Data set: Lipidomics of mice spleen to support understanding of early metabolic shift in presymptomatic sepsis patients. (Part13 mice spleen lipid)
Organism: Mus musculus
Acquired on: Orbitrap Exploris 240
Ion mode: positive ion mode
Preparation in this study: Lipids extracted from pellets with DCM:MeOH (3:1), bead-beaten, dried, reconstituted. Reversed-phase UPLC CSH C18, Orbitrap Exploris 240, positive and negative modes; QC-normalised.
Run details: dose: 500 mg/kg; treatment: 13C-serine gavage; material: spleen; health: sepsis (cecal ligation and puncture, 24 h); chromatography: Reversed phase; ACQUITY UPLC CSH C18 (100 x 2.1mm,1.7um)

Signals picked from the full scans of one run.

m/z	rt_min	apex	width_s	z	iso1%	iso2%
841.526	6.76	5.1e5	5	1	50	-
911.564	6.76	4.5e5	5	1	46	-
865.231	6.76	4.5e5	7	1	77	41
685.565	6.76	3.2e5	5	-	-	-
793.545	6.76	3.1e5	9	-	-	-
801.163	6.76	3.0e5	5	1	78	52
823.524	6.76	2.8e5	7	-	-	-
933.544	6.76	2.6e5	5	-	-	-
860.451	6.76	2.6e5	5	-	-	-
413.241	6.76	2.2e5	9	-	-	-
741.528	6.77	1.9e6	8	1	34	13
892.258	6.77	4.4e5	5	1	60	53
855.515	6.77	3.0e5	10	-	-	-
740.522	6.78	1.6e6	9	-	-	-
836.198	6.78	1.4e6	7	1	77	63
870.480	6.78	2.8e5	7	1	70	-
640.232	6.79	1.1e6	6	1	50	42
864.229	6.79	4.8e5	7	-	-	-
890.524	6.80	3.7e5	8	1	79	-
864.623	6.80	3.4e5	7	1	73	25
958.510	6.80	1.9e5	7	1	56	-
844.525	6.81	1.3e6	7	1	54	29
790.576	6.81	7.4e5	8	1	56	-
520.225	6.81	2.5e5	8	-	-	-
896.539	6.81	2.5e5	6	-	-	-
760.463	6.81	1.9e5	40	-	-	-
962.530	6.82	2.2e5	5	1	74	-
770.570	6.84	8.6e5	9	1	43	-
942.228	6.84	6.3e5	10	1	48	29
422.762	6.84	2.4e5	7	2	65	-
789.575	6.84	2.2e5	5	-	-	-
764.559	6.84	2.1e5	11	-	-	-
911.218	6.85	4.0e5	16	-	-	-
968.259	6.86	6.0e5	14	1	95	78
940.228	6.87	7.2e5	10	1	84	-
915.195	6.87	6.1e5	22	1	56	-
954.245	6.87	3.2e5	8	1	84	80
862.624	6.87	2.3e5	7	-	-	-
772.528	6.88	1.8e6	7	1	52	16
728.520	6.88	1.0e6	9	1	45	-
300.145	6.88	4.4e5	64	-	-	-
910.218	6.88	4.3e5	16	-	-	-
933.127	6.89	2.3e5	7	-	-	-
760.200	6.96	5.1e5	7	1	65	60
812.544	6.98	4.3e5	9	1	49	-
680.480	6.98	3.5e5	7	1	49	-
987.217	6.99	4.0e5	13	1	95	-
1001.269	6.99	2.2e5	7	1	81	48
1042.278	7.00	2.0e5	10	-	-	-
737.641	7.01	3.3e5	8	-	-	-
760.628	7.01	2.4e5	9	1	44	-
790.538	7.02	3.8e5	8	1	37	-
989.215	7.02	2.3e5	12	1	60	28
1043.279	7.02	2.2e5	11	1	84	53
854.568	7.03	5.0e5	9	1	57	19
986.216	7.03	4.4e5	14	-	-	-
874.491	7.04	5.0e5	8	1	50	-
896.474	7.04	2.4e5	8	-	-	-
880.508	7.06	2.1e5	8	1	50	-
858.526	7.07	8.3e5	9	1	50	-
736.512	7.07	2.7e5	10	1	63	-
686.219	7.08	1.0e6	9	1	63	52
729.590	7.09	9.6e5	8	1	45	-
804.491	7.14	2.2e5	12	-	-	-
767.395	7.14	2.1e5	5	-	-	-
526.483	7.15	3.9e5	6	1	41	-
800.322	7.16	1.1e6	7	-	-	-
766.574	7.16	4.9e5	14	-	-	-
816.506	7.16	4.3e5	7	1	43	-
745.191	7.16	3.8e5	6	1	75	-
609.326	7.16	2.8e5	7	-	-	-
884.495	7.16	2.0e5	5	-	-	-
667.176	7.18	1.3e6	6	1	68	50
801.324	7.18	9.8e5	7	1	71	33
785.285	7.18	5.0e5	6	-	-	-
732.467	7.18	3.9e5	7	-	-	-
429.089	7.18	3.7e5	8	-	-	-
758.277	7.18	2.4e5	6	1	68	51
864.232	7.18	2.2e5	7	1	62	-
745.374	7.18	2.1e5	5	-	-	-
786.311	7.19	8.7e5	8	1	80	56
765.192	7.19	5.0e5	7	1	53	60
445.120	7.19	3.7e5	10	1	44	-
771.274	7.19	3.5e5	6	-	-	-
359.029	7.19	2.8e5	8	-	-	-
604.371	7.19	2.5e5	6	-	-	-
790.248	7.20	8.3e5	6	1	64	71
299.062	7.20	3.2e5	8	-	-	-
734.519	7.20	2.6e5	3	-	-	-
749.215	7.20	2.3e5	6	1	72	51
355.070	7.21	3.3e5	8	1	35	-
570.458	7.21	2.3e5	24	-	-	-
760.199	7.23	1.4e6	8	1	77	58
738.507	7.23	7.5e5	8	-	-	-
836.199	7.23	6.3e5	8	1	73	60
236.168	7.23	2.6e5	5	-	-	-
767.575	7.23	2.4e5	10	-	-	-
600.469	7.23	2.2e5	10	-	-	-
910.217	7.23	2.2e5	3	-	-	-
1211.814	7.23	1.9e5	3	-	-	-
427.251	7.24	2.8e5	8	-	-	-
796.584	7.24	2.5e5	3	-	-	-
914.200	7.24	2.4e5	3	-	-	-
629.196	7.24	1.9e5	7	-	-	-
925.515	7.25	1.2e6	7	1	63	20
993.499	7.25	5.1e5	5	1	32	-
454.462	7.25	3.8e5	7	-	-	-
932.531	7.25	3.0e5	3	-	-	-
526.431	7.25	2.4e5	64	-	-	-
909.545	7.26	2.2e6	8	1	62	-
932.622	7.26	7.5e5	7	1	53	-
739.509	7.26	4.3e5	8	-	-	-
884.615	7.26	4.3e5	7	-	-	-
389.398	7.26	3.8e5	3	-	-	-
742.577	7.27	7.5e5	9	-	-	-
222.113	7.27	2.4e5	41	-	-	-
840.625	7.29	6.8e5	11	1	85	-
762.530	7.30	1.1e6	11	1	65	-
628.195	7.30	3.9e5	35	-	-	-
1184.840	7.31	1.3e6	5	1	40	-
783.450	7.31	9.3e5	8	-	-	-
787.587	7.31	8.8e5	8	-	-	-
783.648	7.32	1.9e6	7	-	-	-
801.545	7.32	1.5e6	7	1	62	-
805.050	7.32	1.1e6	7	-	-	-
203.086	7.33	1.6e6	7	-	-	-
786.505	7.33	1.2e6	7	-	-	-
783.694	7.33	9.5e5	7	-	-	-
854.539	7.33	6.4e5	6	-	-	-
835.536	7.33	4.4e5	7	2	97	-
783.496	7.34	2.1e6	7	-	-	-
866.525	7.34	1.4e6	8	1	48	-
934.512	7.34	5.8e5	9	-	-	-
855.662	7.34	5.6e5	7	1	76	-
765.480	7.34	5.1e5	7	-	-	-
1226.819	7.34	4.9e5	5	2	113	-
743.580	7.34	4.7e5	7	-	-	-
1234.307	7.34	4.7e5	5	-	-	-
862.289	7.34	4.4e5	7	-	-	-
452.394	7.34	2.0e5	12	-	-	-
793.558	7.35	1.5e6	6	2	76	-
802.041	7.35	1.3e6	7	2	75	-
930.608	7.35	1.1e6	8	1	74	-
1218.830	7.35	9.5e5	6	2	111	-
1184.333	7.35	9.4e5	5	1	80	-
872.538	7.35	8.2e5	9	1	64	-
1192.329	7.35	7.0e5	5	2	111	-
941.544	7.35	5.3e5	9	-	-	-
888.512	7.35	3.6e5	5	-	-	-
410.762	7.36	1.1e6	7	2	54	-
787.509	7.36	6.4e5	8	-	-	-
770.512	7.37	8.2e5	12	-	-	-
723.516	7.38	4.6e5	9	-	-	-
884.614	7.39	3.6e5	6	-	-	-
938.533	7.39	3.5e5	5	-	-	-
856.581	7.39	3.4e5	6	-	-	-
388.254	7.39	2.7e5	5	-	-	-
225.131	7.39	2.1e5	9	-	-	-
432.280	7.41	2.6e5	13	-	-	-
552.500	7.41	2.3e5	5	-	-	-
836.607	7.42	1.1e6	13	1	48	-
476.306	7.42	2.6e5	9	-	-	-
722.513	7.43	7.5e5	10	-	-	-
304.300	7.43	2.1e5	9	-	-	-
570.458	7.43	1.9e5	7	-	-	-
607.390	7.45	2.5e5	8	-	-	-
540.535	7.46	8.2e5	7	1	54	-
586.438	7.46	6.0e5	8	1	42	-
680.480	7.46	5.8e5	7	1	54	-
371.240	7.46	3.6e5	15	-	-	-
631.497	7.46	2.2e5	5	-	-	-
652.449	7.46	2.2e5	6	-	-	-
659.528	7.47	9.7e5	6	1	51	-
789.233	7.50	3.4e5	7	-	-	-
893.542	7.50	2.9e5	8	-	-	-
865.650	7.50	2.0e5	7	-	-	-
766.562	7.51	1.3e6	9	1	52	-
440.358	7.51	2.5e5	8	-	-	-
222.112	7.51	2.4e5	9	-	-	-
520.333	7.51	2.0e5	7	-	-	-
816.263	7.53	2.1e6	7	1	78	-
873.160	7.53	1.6e6	7	1	82	67
857.184	7.53	1.5e6	7	1	78	80
819.263	7.53	8.1e5	6	-	-	-
865.231	7.53	6.8e5	6	1	82	49
754.575	7.53	6.0e5	9	1	57	-
727.572	7.53	4.5e5	7	1	55	-
788.233	7.53	4.2e5	7	-	-	-
893.259	7.53	3.7e5	5	-	-	-
836.198	7.54	2.4e6	7	1	68	70
518.493	7.54	1.4e6	7	-	-	-
687.219	7.54	1.1e6	8	1	63	38
878.245	7.54	9.5e5	5	1	68	-
577.519	7.54	5.9e5	8	-	-	-
574.460	7.54	3.3e5	5	1	49	-
913.198	7.54	3.2e5	5	-	-	-
892.259	7.54	3.2e5	4	-	-	-
912.199	7.54	3.2e5	4	-	-	-
299.062	7.54	2.5e5	14	-	-	-
821.587	7.54	2.4e5	5	-	-	-
790.232	7.54	2.1e5	5	-	-	-
818.193	7.55	2.1e6	7	-	-	-
846.540	7.55	1.9e6	7	1	47	-
819.194	7.55	1.9e6	6	1	52	26
558.486	7.55	1.2e6	7	1	33	-
880.591	7.55	1.1e6	7	1	58	-
864.230	7.55	7.3e5	6	-	-	-
609.593	7.55	3.8e5	5	-	-	-
863.565	7.55	3.7e5	5	-	-	-
202.149	7.55	2.3e5	8	-	-	-
881.675	7.55	2.2e5	5	-	-	-
866.642	7.55	2.1e5	5	-	-	-
736.583	7.55	2.1e5	5	-	-	-
686.219	7.56	1.5e6	8	-	-	-
818.606	7.56	1.1e6	8	1	48	-
738.528	7.56	7.7e5	7	1	55	-
850.492	7.56	5.5e5	7	-	-	-
774.544	7.56	5.2e5	8	1	75	-
423.770	7.56	3.6e5	5	-	-	-
616.462	7.56	2.9e5	5	-	-	-
858.133	7.56	2.3e5	5	-	-	-
892.540	7.57	5.7e5	12	-	-	-
223.064	7.57	3.4e5	5	-	-	-
519.497	7.58	5.2e5	6	-	-	-
820.584	7.58	4.7e5	6	-	-	-
720.552	7.59	1.5e6	10	-	-	-
1480.117	7.59	3.3e5	5	-	-	-
526.431	7.59	3.1e5	35	-	-	-
274.274	7.59	2.8e5	33	-	-	-
808.507	7.60	9.8e5	6	-	-	-
834.529	7.60	9.7e5	8	1	45	-
910.511	7.60	6.5e5	10	1	52	-
1207.334	7.60	5.7e5	8	-	-	-
682.563	7.60	4.8e5	7	-	-	-
796.572	7.60	3.0e5	8	-	-	-
227.449	7.60	2.6e5	7	-	-	-
769.556	7.61	1.3e6	6	2	86	-
816.621	7.61	5.1e5	10	-	-	-
399.263	7.61	5.0e5	8	-	-	-
878.521	7.61	4.5e5	8	-	-	-
795.067	7.61	3.3e5	7	-	-	-
759.645	7.62	1.9e6	8	-	-	-
848.543	7.62	1.3e6	8	1	48	-
781.056	7.62	1.0e6	7	-	-	-
777.540	7.62	9.9e5	8	2	140	-
1182.333	7.62	8.5e5	7	2	125	-
840.563	7.62	8.0e5	8	-	-	-
721.556	7.62	5.5e5	10	-	-	-
1157.325	7.62	3.8e5	5	2	121	-
203.086	7.63	1.3e6	11	-	-	-
1148.339	7.63	7.3e5	3	2	106	-
1173.847	7.63	5.7e5	5	-	-	-
917.543	7.63	5.4e5	9	-	-	-
865.529	7.63	5.3e5	10	-	-	-
811.541	7.63	4.1e5	10	-	-	-
1481.122	7.63	3.8e5	6	-	-	-
1160.337	7.63	3.2e5	3	-	-	-
222.113	7.63	2.7e5	23	-	-	-
842.522	7.64	1.6e6	10	1	60	-
831.657	7.64	7.5e5	7	1	48	-
1156.828	7.64	7.4e5	8	1	62	-
817.622	7.64	6.2e5	10	-	-	-
463.741	7.64	3.0e5	5	-	-	-
802.246	7.66	5.7e5	6	-	-	-
686.181	7.66	4.4e5	5	-	-	-
482.405	7.66	4.2e5	5	-	-	-
856.584	7.66	3.2e5	6	-	-	-
782.188	7.67	1.2e6	6	1	77	43
780.586	7.67	7.8e5	6	-	-	-
942.527	7.67	6.9e5	6	-	-	-
778.547	7.67	6.8e5	8	-	-	-
803.249	7.67	5.4e5	5	-	-	-
838.512	7.67	5.3e5	7	-	-	-
283.175	7.67	2.5e5	33	-	-	-
512.416	7.67	2.4e5	22	-	-	-
797.161	7.68	1.8e6	6	1	58	71
398.762	7.68	9.1e5	8	-	-	-
914.529	7.68	5.7e5	12	1	47	-
841.568	7.68	3.9e5	5	-	-	-
827.544	7.68	3.7e5	3	-	-	-
703.214	7.68	3.3e5	3	-	-	-
781.188	7.69	1.4e6	8	-	-	-
790.249	7.69	4.6e5	4	1	53	-
832.296	7.69	3.7e5	8	-	-	-
833.292	7.70	3.9e5	5	-	-	-
350.892	7.70	2.0e5	11	-	-	-
552.499	7.71	5.2e5	18	-	-	-
760.461	7.71	2.2e5	9	-	-	-
690.507	7.74	6.0e5	9	-	-	-
884.618	7.74	2.2e5	14	-	-	-
625.588	7.75	2.1e5	10	1	39	-
710.511	7.78	3.2e5	9	1	41	-
724.529	7.79	3.2e5	9	1	43	-
721.163	7.82	2.6e5	7	1	65	60
742.282	7.83	4.7e5	7	1	62	-
688.216	7.83	3.9e5	12	1	48	-
714.250	7.83	2.3e5	9	-	-	-
896.275	7.83	2.3e5	9	-	-	-
717.590	7.84	1.0e6	9	1	49	-
686.220	7.84	8.8e5	12	-	-	-
593.158	7.84	4.3e5	7	-	-	-
826.491	7.84	2.8e5	8	1	56	-
704.559	7.84	2.4e5	9	1	43	-
730.574	7.84	2.2e5	8	1	35	-
969.262	7.84	2.2e5	7	1	72	70
536.504	7.84	2.1e5	7	-	-	-
880.261	7.85	8.5e5	9	1	89	78
810.524	7.85	3.8e5	10	1	63	-
940.545	7.85	2.1e5	9	-	-	-
446.121	7.85	2.0e5	8	-	-	-
853.230	7.86	1.4e6	8	1	76	40
909.295	7.86	5.5e5	9	1	88	52
894.275	7.86	3.5e5	9	1	83	-
816.595	7.86	3.4e5	12	1	57	-
594.158	7.86	2.7e5	7	-	-	-
566.458	7.86	2.2e5	5	-	-	-
836.199	7.86	2.2e5	9	-	-	-
242.121	7.86	2.0e5	19	-	-	-
820.585	7.87	1.3e6	8	1	60	22
908.294	7.87	5.6e5	9	-	-	-
872.554	7.87	4.0e5	6	1	61	90
824.473	7.87	2.6e5	7	1	50	-
236.168	7.87	2.3e5	10	-	-	-
892.543	7.87	2.2e5	16	-	-	-
891.545	7.87	2.0e5	7	-	-	-
852.230	7.88	1.5e6	8	-	-	-
856.583	7.88	1.2e6	7	1	52	16
816.550	7.88	9.5e5	8	1	54	18
912.198	7.88	4.7e5	8	1	89	71
940.227	7.88	2.9e5	10	1	88	74
304.300	7.88	2.7e5	23	-	-	-
846.457	7.88	2.3e5	9	1	63	-
968.541	7.88	2.1e5	9	-	-	-
873.162	7.88	1.9e5	9	-	-	-
822.541	7.90	1.6e6	7	1	50	21
762.504	7.90	1.4e6	9	1	53	-
1480.038	7.90	3.6e5	5	1	70	48
813.609	7.90	3.5e5	6	1	52	-
411.770	7.90	2.6e5	6	-	-	-
868.539	7.91	5.2e5	10	1	39	-
843.635	7.91	3.2e5	9	-	-	-
534.389	7.91	2.1e5	7	-	-	-
778.472	7.92	3.8e5	9	-	-	-
774.545	7.92	3.4e5	10	1	71	-
762.600	7.92	2.3e5	7	-	-	-
371.240	7.93	4.6e5	17	-	-	-
842.634	7.93	2.6e5	9	-	-	-
629.195	7.96	2.3e5	11	-	-	-
749.532	7.98	2.9e5	3	-	-	-
432.280	7.98	2.2e5	20	-	-	-
860.616	8.00	9.3e5	10	-	-	-
389.397	8.00	3.4e5	106	-	-	-
388.254	8.00	3.4e5	7	-	-	-
760.201	8.02	6.5e5	16	-	-	-
762.200	8.02	3.8e5	11	-	-	-
282.905	8.02	3.6e5	6	-	-	-
476.306	8.02	2.6e5	4	-	-	-
223.064	8.03	5.8e5	9	-	-	-
1221.205	8.03	3.7e5	5	-	-	-
939.287	8.04	1.6e6	9	1	67	62
958.297	8.04	1.3e6	9	-	-	-
880.280	8.04	1.0e6	4	-	-	-
950.283	8.04	8.2e5	9	-	-	-
357.067	8.04	5.1e5	9	-	-	-
909.248	8.04	4.8e5	8	-	-	-
231.820	8.04	3.5e5	7	-	-	-
815.214	8.05	2.3e6	8	-	-	-
951.281	8.05	2.0e6	8	-	-	-
938.287	8.05	1.6e6	9	-	-	-
892.233	8.05	1.6e6	7	1	44	-
268.978	8.05	1.6e6	7	-	-	-
285.009	8.05	1.1e6	7	-	-	-
371.101	8.05	1.1e6	9	1	31	-
653.125	8.05	1.1e6	10	-	-	-
834.225	8.05	9.1e5	10	-	-	-
835.224	8.05	8.3e5	7	-	-	-
445.120	8.05	8.0e5	5	-	-	-
795.602	8.05	5.7e5	8	-	-	-
227.022	8.05	5.3e5	8	-	-	-
231.563	8.05	4.9e5	6	-	-	-
1165.137	8.05	4.6e5	9	-	-	-
1024.341	8.05	4.3e5	9	-	-	-
976.282	8.05	4.1e5	9	1	82	-
288.922	8.05	3.2e5	7	-	-	-
231.814	8.05	2.6e5	5	-	-	-
925.173	8.06	2.3e6	9	-	-	-
926.171	8.06	2.3e6	9	1	54	-
816.215	8.06	2.1e6	9	1	61	27
203.086	8.06	1.6e6	10	-	-	-
429.089	8.06	1.1e6	8	1	39	-
231.071	8.06	7.7e5	9	-	-	-
761.202	8.06	6.3e5	10	-	-	-
231.064	8.06	6.1e5	9	-	-	-
231.571	8.06	5.4e5	9	-	-	-
911.245	8.06	4.4e5	9	-	-	-
893.298	8.06	4.3e5	5	-	-	-
283.031	8.06	4.0e5	6	-	-	-
415.037	8.06	3.7e5	10	-	-	-
281.051	8.06	3.4e5	10	-	-	-
526.431	8.06	3.3e5	60	-	-	-
